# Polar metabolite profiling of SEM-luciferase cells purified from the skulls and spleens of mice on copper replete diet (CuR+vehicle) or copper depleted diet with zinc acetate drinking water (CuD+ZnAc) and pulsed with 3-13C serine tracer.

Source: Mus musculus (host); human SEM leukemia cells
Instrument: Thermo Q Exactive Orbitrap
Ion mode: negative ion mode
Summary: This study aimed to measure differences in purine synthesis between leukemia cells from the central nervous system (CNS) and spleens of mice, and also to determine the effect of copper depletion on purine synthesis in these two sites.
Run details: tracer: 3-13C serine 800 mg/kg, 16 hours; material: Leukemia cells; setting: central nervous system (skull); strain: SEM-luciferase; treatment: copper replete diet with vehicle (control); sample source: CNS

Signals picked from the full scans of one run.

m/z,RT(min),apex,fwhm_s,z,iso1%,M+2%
132.057,1.24,1.4e6,5,-,-,-
107.036,1.24,1.3e6,5,-,-,-
163.063,1.24,6.6e5,5,-,-,-
121.052,1.24,6.5e5,7,-,-,-
171.068,1.24,6.3e5,5,-,-,-
145.052,1.24,6.3e5,5,-,-,-
148.052,1.24,5.6e5,5,-,-,-
134.036,1.24,4.7e5,5,-,-,-
175.063,1.24,4.5e5,7,-,-,-
133.052,1.24,4.4e5,7,-,-,-
159.068,1.24,4.3e5,5,-,-,-
157.052,1.24,4.1e5,6,-,-,-
130.041,1.24,3.7e5,6,-,-,-
122.036,1.24,3.7e5,4,-,-,-
189.078,1.24,3.4e5,7,-,-,-
120.057,1.24,3.2e5,5,-,-,-
198.079,1.24,3.1e5,9,-,-,-
202.074,1.24,2.8e5,5,-,-,-
187.062,1.24,2.7e5,7,-,-,-
162.068,1.24,2.4e5,7,-,-,-
150.068,1.24,2.2e5,7,-,-,-
185.083,1.24,2.0e5,41,-,-,-
121.041,1.24,1.9e5,6,-,-,-
197.083,1.24,9.4e4,11,-,-,-
127.040,1.29,7.9e4,8,-,-,-
351.013,1.31,3.6e5,64,-,-,-
125.900,1.31,3.3e5,14,-,-,-
400.870,1.31,1.7e5,95,-,-,-
169.001,1.31,7.8e4,20,-,-,-
213.114,1.31,7.8e4,12,-,-,-
120.999,1.33,1.2e5,28,-,-,-
409.168,1.33,1.0e5,62,-,-,-
325.205,1.33,8.2e4,60,-,-,-
132.057,1.35,1.0e6,5,-,-,-
107.037,1.35,6.9e5,6,-,-,-
171.068,1.35,5.8e5,5,-,-,-
163.063,1.35,5.1e5,6,-,-,-
121.052,1.35,4.1e5,5,-,-,-
159.068,1.35,3.5e5,5,-,-,-
175.063,1.35,3.4e5,6,-,-,-
189.078,1.35,2.2e5,12,-,-,-
326.853,1.35,8.9e4,54,-,-,-
365.996,1.39,2.3e5,83,-,-,-
351.163,1.39,7.9e4,23,-,-,-
241.182,1.41,9.9e4,67,-,-,-
474.288,1.41,9.6e4,13,-,-,-
232.925,1.43,3.8e5,6,-,-,-
154.948,1.43,3.7e5,5,-,-,-
194.940,1.43,2.3e5,9,-,-,-
132.057,1.47,1.3e6,5,-,-,-
107.037,1.47,9.7e5,5,-,-,-
171.068,1.47,6.2e5,5,-,-,-
163.063,1.47,5.9e5,6,-,-,-
121.052,1.47,5.4e5,5,-,-,-
148.052,1.47,5.0e5,6,-,-,-
145.052,1.47,4.9e5,5,-,-,-
159.068,1.47,4.1e5,5,-,-,-
175.063,1.47,4.0e5,6,-,-,-
134.036,1.47,4.0e5,5,-,-,-
157.052,1.47,4.0e5,7,-,-,-
133.052,1.47,3.7e5,5,-,-,-
136.052,1.47,3.7e5,6,-,-,-
118.041,1.47,3.5e5,5,-,-,-
122.036,1.47,3.2e5,6,-,-,-
198.079,1.47,3.1e5,5,-,-,-
177.079,1.47,2.9e5,8,-,-,-
182.932,1.47,2.6e5,74,-,-,-
162.068,1.47,2.4e5,6,-,-,-
173.083,1.47,2.2e5,22,-,-,-
201.078,1.47,2.1e5,8,-,-,-
173.046,1.47,1.9e5,35,-,-,-
105.046,1.47,1.8e5,29,-,-,-
160.052,1.47,1.6e5,7,-,-,-
144.057,1.47,1.6e5,7,-,-,-
107.045,1.47,1.5e5,11,-,-,-
183.067,1.47,1.5e5,6,-,-,-
203.094,1.47,1.3e5,14,-,-,-
108.021,1.47,1.0e5,12,-,-,-
135.057,1.47,9.1e4,9,-,-,-
226.109,1.47,8.7e4,11,-,-,-
162.961,1.49,1.5e6,84,-,-,-
144.976,1.49,3.2e5,104,-,-,-
114.937,1.49,2.9e5,15,-,-,-
134.974,1.49,1.7e5,42,-,-,-
268.925,1.49,1.3e5,95,-,-,-
139.004,1.49,7.8e4,23,-,-,-
80.965,1.51,2.2e6,38,-,-,-
80.012,1.51,9.0e5,166,-,-,-
166.958,1.51,5.0e5,93,-,-,-
138.942,1.51,3.2e5,134,-,-,-
125.900,1.51,2.1e5,6,-,-,-
206.950,1.51,1.7e5,69,-,-,-
92.026,1.51,1.4e5,14,-,-,-
243.161,1.51,1.3e5,62,-,-,-
203.987,1.51,1.2e5,64,-,-,-
168.009,1.51,1.1e5,37,-,-,-
269.959,1.51,7.9e4,51,-,-,-
122.968,1.53,1.4e6,103,-,-,-
228.932,1.53,9.5e5,88,-,-,-
139.976,1.53,4.6e5,132,-,-,-
